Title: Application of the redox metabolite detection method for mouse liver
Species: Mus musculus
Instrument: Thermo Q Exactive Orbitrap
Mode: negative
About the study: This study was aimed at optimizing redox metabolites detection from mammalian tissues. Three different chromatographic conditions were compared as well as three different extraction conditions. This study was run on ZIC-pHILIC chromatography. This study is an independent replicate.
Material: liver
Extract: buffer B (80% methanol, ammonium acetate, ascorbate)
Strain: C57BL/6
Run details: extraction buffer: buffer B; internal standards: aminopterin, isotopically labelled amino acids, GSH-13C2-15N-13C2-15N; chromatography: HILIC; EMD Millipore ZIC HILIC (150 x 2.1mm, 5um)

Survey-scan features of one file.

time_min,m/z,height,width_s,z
1.81,765.532,2.0e5,18,-
1.84,866.561,2.1e6,19,1
1.84,894.591,1.9e5,19,1
1.86,283.264,1.4e6,16,1
1.86,298.943,1.0e6,6,-
1.86,327.233,8.2e5,10,1
1.88,301.217,2.5e5,10,-
1.89,255.233,7.3e6,13,1
1.89,281.249,4.1e6,15,1
1.89,818.560,3.9e6,25,1
1.89,279.233,2.3e6,12,1
1.89,842.561,2.2e6,21,1
1.89,253.217,1.4e6,15,1
1.89,762.513,1.3e6,16,-
1.89,303.233,6.7e5,10,1
1.89,738.511,5.5e5,16,1
1.89,816.544,4.7e5,19,1
1.89,764.527,4.4e5,16,-
1.89,297.153,3.7e5,12,-
1.89,870.592,3.7e5,30,1
1.89,766.544,3.6e5,24,1
1.89,840.546,3.5e5,19,1
1.89,792.544,3.0e5,22,1
1.89,869.579,2.6e5,19,-
1.89,277.217,2.4e5,9,1
1.91,374.245,1.1e6,11,1
1.91,846.592,4.5e5,42,1
1.96,265.157,3.1e5,9,1
1.98,373.260,2.8e5,9,1
1.99,385.224,3.3e5,9,1
1.99,377.071,2.6e5,9,1
2.01,619.291,8.4e5,13,1
2.01,524.278,4.5e5,14,1
2.03,599.321,7.7e5,15,1
2.04,135.971,5.9e5,10,-
2.04,500.278,4.9e5,14,1
2.04,496.274,2.2e5,11,1
2.06,371.208,3.6e5,9,1
2.06,628.328,3.1e5,12,1
2.06,480.310,8.7e5,16,1
2.06,585.361,6.5e5,18,1
2.06,478.294,6.1e5,15,-
2.06,583.346,3.1e5,16,-
2.06,185.155,2.6e5,13,1
2.11,230.997,6.7e5,9,-
2.11,584.358,2.2e6,18,-
2.11,498.290,2.0e6,10,1
2.11,452.279,1.5e6,15,1
2.11,321.044,1.5e6,9,1
2.11,580.327,1.1e6,15,1
2.11,582.343,9.1e5,18,-
2.11,201.023,8.4e5,9,1
2.11,604.326,4.2e5,15,1
2.11,501.322,2.6e5,15,1
2.11,433.237,2.1e5,16,1
2.11,169.123,2.1e5,10,-
2.11,476.279,2.1e5,13,-
2.13,556.327,6.1e6,16,-
2.13,437.268,4.1e5,16,-
2.13,316.042,2.3e5,8,1
2.14,171.139,5.1e6,12,1
2.14,409.237,1.4e6,15,1
2.14,435.252,4.3e5,16,1
2.16,557.330,1.7e6,15,1
2.16,165.041,5.7e5,16,-
2.18,412.117,3.1e5,10,-
2.19,200.129,2.0e5,10,-
2.23,512.269,1.2e6,16,1
2.24,242.176,2.8e5,7,1
2.25,361.202,2.9e5,7,1
2.26,94.981,2.6e6,37,-
2.28,514.284,5.4e6,12,1
2.29,186.114,1.9e5,9,-
2.31,91.022,8.8e5,33,-
2.31,398.102,8.6e5,9,1
2.31,129.092,4.4e5,12,1
2.33,215.020,5.3e5,9,-
2.33,221.038,4.9e5,7,1
2.33,153.019,3.1e5,10,1
2.33,89.024,2.9e5,43,-
2.36,228.015,2.3e5,6,-
2.38,135.971,7.3e5,21,-
2.43,172.098,2.0e6,7,1
2.43,115.076,1.3e6,4,1
2.43,254.698,6.3e5,6,3
2.43,344.036,2.2e5,6,-
2.45,414.097,3.2e6,4,1
2.45,309.102,1.4e6,5,1
2.45,428.112,5.4e5,5,1
2.46,412.117,2.1e6,4,1
2.46,206.082,6.9e5,7,1
2.46,236.093,4.8e5,3,1
2.46,240.051,3.1e5,4,1
2.46,399.086,2.5e5,4,1
2.46,229.156,2.2e5,6,1
2.46,201.041,2.2e5,7,-
2.48,202.109,6.3e5,6,1
2.53,172.991,1.1e6,9,1
2.68,185.009,8.5e5,12,1
2.68,158.082,4.2e5,19,1
